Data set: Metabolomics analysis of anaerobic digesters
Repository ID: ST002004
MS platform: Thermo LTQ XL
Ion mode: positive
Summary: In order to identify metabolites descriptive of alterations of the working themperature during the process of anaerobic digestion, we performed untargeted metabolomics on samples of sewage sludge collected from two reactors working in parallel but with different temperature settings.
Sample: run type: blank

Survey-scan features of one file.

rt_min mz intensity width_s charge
2.64 546.399 2.0e4 130 -
2.64 120.966 1.4e4 5 -
2.64 165.109 1.0e4 42 -
2.64 380.337 5.5e3 21 -
2.64 91.966 5.4e3 11 -
2.66 81.044 7.3e3 17 -
2.66 286.099 6.4e3 16 -
2.67 350.326 8.2e3 34 -
2.67 193.143 7.1e3 30 -
2.67 397.294 7.1e3 88 -
2.67 354.285 5.8e3 12 -
2.69 88.075 2.8e5 10 -
2.69 118.086 2.6e4 62 -
2.69 326.068 1.6e4 17 -
2.69 408.368 6.3e3 24 -
2.69 368.028 6.2e3 16 -
2.69 158.153 5.5e3 9 -
2.70 100.112 6.3e3 24 -
2.72 325.073 2.4e4 42 -
2.72 146.980 1.4e4 35 -
2.72 407.206 5.9e3 7 -
2.72 114.893 4.6e3 9 -
2.73 96.921 1.7e4 17 -
2.73 56.049 5.5e3 29 -
2.75 419.276 6.5e3 32 -
2.75 316.321 4.6e3 10 -
2.76 567.328 5.5e3 31 -
2.78 251.185 5.2e3 18 -
2.79 286.122 1.8e4 19 -
2.79 286.108 1.8e4 6 -
2.79 149.023 5.0e3 7 -
2.81 89.079 7.2e3 58 -
2.81 479.276 6.7e3 28 -
2.81 60.045 4.7e3 18 -
2.83 123.091 2.2e4 40 -
2.83 98.918 6.3e3 17 -
2.83 66.149 6.2e3 131 -
2.84 164.110 3.3e5 16 1
2.84 591.428 5.8e3 6 -
2.84 95.024 5.2e3 18 -
2.86 104.992 3.1e4 8 -
2.86 120.966 2.6e4 4 -
2.86 239.106 5.2e3 6 -
2.86 359.371 4.9e3 10 -
2.89 105.042 2.1e4 30 -
2.90 391.285 6.2e3 6 -
2.92 329.324 6.2e3 23 -
2.93 114.893 7.8e3 16 -
2.95 111.066 6.3e4 24 -
2.95 166.974 1.5e4 6 -
2.95 368.028 7.4e3 8 -
2.95 415.324 6.9e3 61 -
2.95 713.067 5.5e3 63 -
2.95 194.854 4.9e3 11 -
2.96 83.060 2.2e4 13 -
2.96 98.919 5.6e3 26 -
2.96 540.446 4.9e3 13 -
3.00 286.098 6.7e3 11 -
3.01 165.113 1.1e4 7 -
3.03 88.075 3.2e5 18 -
3.03 112.895 3.3e4 18 -
3.03 356.352 1.3e4 48 -
3.03 82.052 7.1e3 23 -
3.03 172.133 5.8e3 38 -
3.04 570.456 6.4e3 19 -
3.06 111.066 5.6e4 22 -
3.06 117.113 4.5e3 13 -
3.07 414.321 2.6e4 177 -
3.07 396.173 5.9e3 29 -
3.07 634.451 5.5e3 6 -
3.09 165.113 1.2e4 5 -
3.09 713.066 6.5e3 18 -
3.13 165.113 1.5e4 5 -
3.13 56.049 5.8e3 37 -
3.13 168.122 5.2e3 14 -
3.15 114.091 1.6e4 64 -
3.15 286.106 1.6e4 17 -
3.15 165.109 1.1e4 17 -
3.15 64.016 8.6e3 6 -
3.15 89.034 6.2e3 11 -
3.15 239.149 5.8e3 14 -
3.15 357.355 5.5e3 6 -
3.15 239.106 4.5e3 19 -
3.17 326.065 1.7e4 6 -
3.17 124.086 1.3e4 28 -
3.18 88.075 3.0e5 7 -
3.18 458.347 2.5e4 184 -
3.18 268.097 1.7e4 12 -
3.18 288.119 1.3e4 5 -
3.18 547.402 7.7e3 62 -
3.18 172.152 7.6e3 14 -
3.18 286.130 5.3e3 11 -
3.18 344.227 5.2e3 38 -
3.18 168.068 5.0e3 17 -
3.20 468.389 7.5e3 43 -
3.20 512.414 6.0e3 38 -
3.21 88.075 3.2e5 12 -
3.21 96.922 1.2e4 8 -
3.21 496.420 7.9e3 27 -
3.21 267.172 7.3e3 38 -
3.21 364.342 6.8e3 16 -
3.21 286.099 6.7e3 7 -
3.21 113.045 5.7e3 20 -
3.21 479.276 5.2e3 39 -
3.23 83.060 3.5e4 20 -
3.23 81.044 9.0e3 26 -
3.23 112.050 7.6e3 23 -
3.23 163.132 6.6e3 15 -
3.23 98.919 5.2e3 13 -
3.24 326.068 1.5e4 32 -
3.26 152.959 2.9e4 6 -
3.26 104.992 2.6e4 7 -
3.26 143.081 9.7e3 58 -
3.27 288.117 1.6e4 48 -
3.27 286.122 1.5e4 22 -
3.27 136.061 6.6e3 22 -
3.27 95.024 6.6e3 26 -
3.27 194.854 4.7e3 6 -
3.29 268.103 1.7e4 35 -
3.29 424.363 8.3e3 27 -
3.29 452.394 7.6e3 18 -
3.29 286.127 7.3e3 39 -
3.29 591.428 5.2e3 5 -
3.29 166.097 5.1e3 12 -
3.30 129.077 5.3e3 20 -
3.32 325.072 2.1e4 5 -
3.32 165.113 1.2e4 13 -
3.32 435.251 5.6e3 21 -
3.32 570.456 5.3e3 9 -
3.33 105.042 1.8e4 55 -
3.33 226.180 6.1e3 18 -
3.33 473.930 6.0e3 7 -
3.33 368.029 5.8e3 13 -
3.33 419.276 5.7e3 19 -
3.35 377.326 5.4e3 32 -
3.36 79.991 1.1e4 6 -
3.36 193.143 7.9e3 28 -
3.38 59.059 8.6e3 6 -
3.43 391.224 6.2e3 26 -
3.44 326.067 2.1e4 22 -
3.44 96.921 1.5e4 36 -
3.44 124.086 1.2e4 23 -
3.44 468.389 7.6e3 35 -
3.44 172.152 7.5e3 11 -
3.44 113.045 4.6e3 13 -
3.46 88.075 2.8e5 6 -
3.46 95.060 7.0e3 26 -
3.46 79.029 6.8e3 77 -
3.46 286.098 6.6e3 12 -
3.46 168.122 5.0e3 15 -
3.46 239.148 4.4e3 12 -
3.47 165.113 1.5e4 12 -
3.47 251.185 6.0e3 30 -
3.47 136.061 4.9e3 14 -
3.49 124.087 1.2e4 13 -
3.50 325.073 2.6e4 16 -
3.50 380.337 9.1e3 7 -
3.50 194.636 7.1e3 13 -
3.50 316.320 7.1e3 49 -
3.50 206.024 6.5e3 32 -
3.50 408.368 6.5e3 45 -
3.50 570.457 4.6e3 11 -
3.53 101.071 9.9e4 35 -
3.55 88.075 2.8e5 6 1
3.55 286.106 1.8e4 25 -
3.55 122.096 6.5e3 25 -
3.55 239.106 5.2e3 33 -
3.55 79.991 5.2e3 12 -
3.55 364.342 5.2e3 7 -
3.57 244.190 1.7e4 22 -
3.57 80.993 1.3e4 12 -
3.57 114.893 9.0e3 27 -
3.57 61.047 6.9e3 24 -
3.57 112.050 5.7e3 35 -
3.58 400.001 9.5e3 8 -
3.60 88.075 2.6e5 5 1
3.60 120.966 1.3e4 4 -
3.60 114.091 1.2e4 8 -
3.61 286.108 2.4e4 9 -
3.61 634.452 6.9e3 56 -
3.63 286.100 7.9e3 6 -
3.64 88.075 3.0e5 16 -
3.64 328.321 2.0e4 97 -
3.64 268.097 1.9e4 6 1
3.64 372.347 1.0e4 43 -
3.64 95.060 5.7e3 29 -
3.64 324.062 4.7e3 7 -
3.66 330.336 3.1e4 92 1
3.66 166.097 5.6e3 12 -
3.66 129.077 4.9e3 20 -
3.66 309.098 4.8e3 8 -
3.69 289.113 9.3e3 19 -
3.69 270.094 7.6e3 8 -
3.69 452.394 7.4e3 9 -
3.69 424.363 7.1e3 21 -
3.69 81.044 7.0e3 8 -
3.69 435.250 4.9e3 19 -
3.69 380.336 4.7e3 6 -
3.69 117.113 4.7e3 23 -
3.70 286.104 1.4e4 9 -
